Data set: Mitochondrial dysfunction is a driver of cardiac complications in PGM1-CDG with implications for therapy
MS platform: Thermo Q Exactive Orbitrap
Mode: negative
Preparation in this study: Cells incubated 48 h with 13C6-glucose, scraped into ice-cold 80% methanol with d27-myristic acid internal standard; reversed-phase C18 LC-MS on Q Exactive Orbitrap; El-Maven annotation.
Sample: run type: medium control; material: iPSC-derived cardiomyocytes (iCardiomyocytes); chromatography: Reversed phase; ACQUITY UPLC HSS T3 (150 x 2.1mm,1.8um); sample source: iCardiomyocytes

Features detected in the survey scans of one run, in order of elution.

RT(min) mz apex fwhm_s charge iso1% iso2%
28.15 391.259 4.2e5 25 - - -
28.15 252.197 5.5e6 13 1 16 -
28.15 330.228 3.5e6 16 1 17 -
28.15 250.181 1.2e6 23 - - -
28.15 300.237 1.1e6 14 - - -
28.15 344.234 8.1e5 2 - - -
28.15 383.291 6.1e5 26 - - -
28.16 583.433 7.3e5 5 1 30 -
28.16 437.338 5.0e5 11 - - -
28.16 442.317 4.5e5 13 - - -
28.17 183.139 1.9e6 14 1 13 -
28.17 111.082 8.7e5 15 - - -
28.17 386.254 8.5e5 16 - - -
28.17 283.204 7.5e5 9 - - -
28.17 493.365 3.9e5 14 - - -
28.18 139.076 9.5e6 11 1 8 -
28.18 328.212 7.2e6 14 1 17 -
28.18 318.183 6.4e6 11 1 17 30
28.18 509.360 4.9e6 13 1 29 -
28.18 565.423 2.5e6 6 1 31 -
28.18 370.223 1.8e6 11 1 20 -
28.18 495.344 4.7e5 16 - - -
28.18 531.381 4.4e5 6 - - -
28.18 368.291 4.2e5 16 - - -
28.19 299.233 6.0e6 14 - - -
28.19 384.238 9.5e5 14 - - -
28.20 268.228 1.6e6 18 - - -
28.20 456.308 5.6e5 7 - - -
28.20 325.213 5.1e5 16 - - -
28.21 328.248 8.6e6 12 1 22 -
28.21 126.092 9.0e5 13 - - -
28.21 398.254 6.6e5 28 - - -
28.21 115.922 6.2e5 5 - - -
28.21 195.139 4.2e5 13 - - -
28.22 692.521 8.2e5 9 1 47 -
28.22 441.297 6.6e5 22 - - -
28.23 417.275 5.7e5 32 - - -
28.23 282.217 4.5e5 11 - - -
28.24 409.307 1.0e7 10 1 24 -
28.24 263.165 4.2e5 9 - - -
28.25 324.217 3.2e6 12 1 21 -
28.26 325.249 4.5e6 10 1 20 -
28.26 320.199 1.4e6 19 1 18 -
28.26 368.243 1.3e6 75 - - -
28.26 567.439 6.2e5 10 1 36 -
28.26 405.260 4.4e5 12 - - -
28.26 413.265 4.4e5 27 - - -
28.27 309.254 8.3e5 14 - - -
28.27 347.233 6.0e5 12 - - -
28.28 427.281 2.5e6 16 1 27 -
28.28 315.228 4.1e5 21 - - -
28.29 252.160 2.0e6 13 1 17 -
28.29 328.223 1.5e6 14 - - -
28.29 429.333 5.2e5 13 - - -
28.29 400.270 5.0e5 46 - - -
28.29 374.265 4.5e5 19 - - -
28.32 337.285 3.9e6 12 1 21 -
28.32 511.376 1.1e6 18 - - -
28.32 322.196 4.8e5 16 - - -
28.33 310.238 2.8e6 10 1 19 -
28.35 264.196 5.9e6 14 1 18 -
28.35 220.134 1.4e6 13 - - -
28.35 298.238 4.0e5 13 - - -
28.36 358.259 4.5e6 14 1 22 -
28.36 309.206 2.1e6 10 1 18 -
28.36 313.078 1.6e6 10 - - -
28.36 294.207 1.2e6 14 - - -
28.37 361.270 6.6e5 10 - - -
28.37 287.233 4.6e5 12 - - -
28.37 285.207 2.4e6 11 1 18 -
28.38 463.317 1.7e6 13 1 26 -
28.39 371.327 4.6e6 13 1 23 -
28.39 419.105 7.0e5 34 - - -
28.39 359.083 4.5e5 30 - - -
28.41 332.222 1.3e6 13 1 23 -
28.44 270.207 1.6e6 15 - - -
28.44 392.364 6.5e5 12 - - -
28.44 452.386 6.0e5 12 1 33 -
28.45 407.291 1.6e6 16 1 29 -
28.46 314.233 4.4e6 10 1 17 -
28.46 169.017 1.1e6 354 - - -
28.46 254.212 1.1e6 9 - - -
28.48 425.302 3.8e6 13 1 25 -
28.48 128.108 2.2e6 13 1 8 -
28.48 222.150 1.4e6 14 - - -
28.49 387.241 4.4e5 20 - - -
28.51 269.212 1.5e6 9 1 18 -
28.51 355.296 5.7e5 17 - - -
28.52 453.369 9.5e6 14 1 27 4
28.52 393.348 5.3e6 13 1 24 -
28.52 439.354 4.4e5 23 - - -
28.53 429.325 6.7e5 14 1 40 36
28.55 533.433 8.8e5 11 1 34 -
28.55 349.285 6.8e5 17 - - -
28.55 495.308 3.8e5 33 - - -
28.56 312.217 2.4e6 16 1 19 -
28.56 354.264 2.0e6 24 1 19 -
28.56 302.189 1.8e6 14 1 23 34
28.56 467.313 6.1e5 24 - - -
28.57 393.275 2.2e6 13 1 24 -
28.57 257.212 7.0e5 10 - - -
28.57 435.323 4.8e5 14 - - -
28.60 185.155 2.3e6 13 - - -
28.60 423.286 1.7e6 10 1 23 -
28.60 363.264 1.4e6 12 1 22 -
28.61 362.196 8.1e5 11 1 32 -
28.61 288.218 5.0e5 12 - - -
28.61 477.297 4.8e5 15 - - -
28.61 352.212 4.0e5 18 - - -
28.61 233.154 3.1e6 12 - - -
28.61 451.318 1.0e6 24 1 30 -
28.61 195.139 5.0e5 9 - - -
28.62 346.201 3.5e6 13 1 21 -
28.62 326.223 6.2e5 11 - - -
28.62 406.223 4.5e5 11 - - -
28.62 424.354 3.7e5 16 - - -
28.64 370.259 1.9e6 12 1 20 -
28.64 309.254 9.2e5 13 - - -
28.64 234.158 5.3e5 12 - - -
28.64 417.312 4.8e5 12 - - -
28.65 369.275 4.1e6 14 1 24 -
28.66 411.286 2.6e6 57 1 24 -
28.67 342.227 1.1e7 13 1 20 2
28.67 477.334 1.8e6 12 1 30 -
28.67 350.233 1.6e6 13 1 21 -
28.67 464.302 1.3e6 9 1 25 -
28.68 302.233 1.0e6 14 1 18 -
28.68 378.264 5.4e5 17 - - -
28.69 493.365 9.0e5 18 1 30 -
28.69 322.238 8.4e5 26 - - -
28.72 234.186 1.8e6 11 1 17 -
28.72 429.297 1.1e6 21 1 28 -
28.72 295.238 9.7e5 11 - - -
28.72 401.302 9.6e5 13 - - -
28.72 323.233 8.0e5 16 - - -
28.72 213.074 4.1e5 34 - - -
28.75 299.233 2.3e6 14 1 17 -
28.75 398.291 1.4e6 26 1 24 -
28.75 371.254 1.3e6 19 - - -
28.75 497.323 3.8e5 25 - - -
28.76 415.317 1.6e6 27 1 25 -
28.76 384.275 1.2e6 21 1 25 -
28.76 423.322 1.1e6 31 1 28 -
28.76 457.328 5.9e5 13 - - -
28.77 333.254 4.0e5 20 - - -
28.77 461.302 3.9e5 36 - - -
28.78 98.061 3.8e5 27 - - -
28.79 408.275 4.2e5 29 - - -
28.80 262.181 1.0e6 12 - - -
28.80 279.196 7.4e5 10 - - -
28.81 379.260 6.5e5 32 - - -
28.81 419.255 4.1e5 12 - - -
28.82 352.248 2.9e6 14 1 21 -
28.82 298.238 4.5e5 14 - - -
28.83 346.259 1.4e6 13 1 21 -
28.83 278.212 4.4e5 12 - - -
28.83 396.323 3.6e5 13 - - -
28.84 444.308 1.9e6 18 1 20 -
28.84 384.286 8.3e5 17 - - -
28.85 399.286 4.0e6 13 1 22 -
28.85 247.170 4.8e5 14 - - -
28.86 269.212 6.7e5 17 - - -
28.86 480.344 5.3e5 14 - - -
28.88 419.291 1.2e6 43 1 26 -
28.88 296.222 1.2e6 14 1 18 -
28.88 206.286 7.0e5 11 - - -
28.88 254.249 5.6e5 11 - - -
28.89 357.275 2.5e6 12 1 22 -
28.89 364.248 5.0e5 29 - - -
28.89 465.297 4.4e5 15 - - -
28.90 311.222 2.0e6 10 - - -
28.90 420.275 3.6e5 36 - - -
28.91 339.264 6.1e5 18 - - -
28.93 336.301 5.2e5 15 - - -
28.93 436.391 3.8e5 12 - - -
28.93 312.225 3.7e5 10 - - -
28.95 141.017 1.3e7 3 - - -
28.95 197.155 1.3e6 24 1 14 -
28.96 340.212 1.3e6 16 1 21 -
28.96 401.338 1.2e6 18 1 22 -
28.97 400.306 6.5e5 13 - - -
28.99 340.248 8.4e5 28 - - -
29.00 206.155 7.9e5 21 - - -
29.00 392.244 7.0e5 12 - - -
29.01 343.296 7.3e5 14 - - -
29.03 339.301 7.6e5 24 - - -
29.04 466.365 6.7e5 11 - - -
29.04 405.275 5.0e5 24 - - -
29.04 494.396 4.0e5 14 - - -
29.04 321.218 4.0e5 14 - - -
29.06 437.338 2.7e6 11 1 30 -
29.07 359.254 1.7e6 14 1 17 -
29.07 263.165 6.5e5 12 - - -
29.07 318.207 5.8e5 16 - - -
29.07 380.291 3.8e5 6 - - -
29.09 309.174 3.1e6 9 1 15 -
29.09 393.348 2.7e6 21 1 26 -
29.09 362.269 6.1e5 21 - - -
29.09 422.291 4.4e5 27 - - -
29.09 213.074 3.6e5 23 - - -
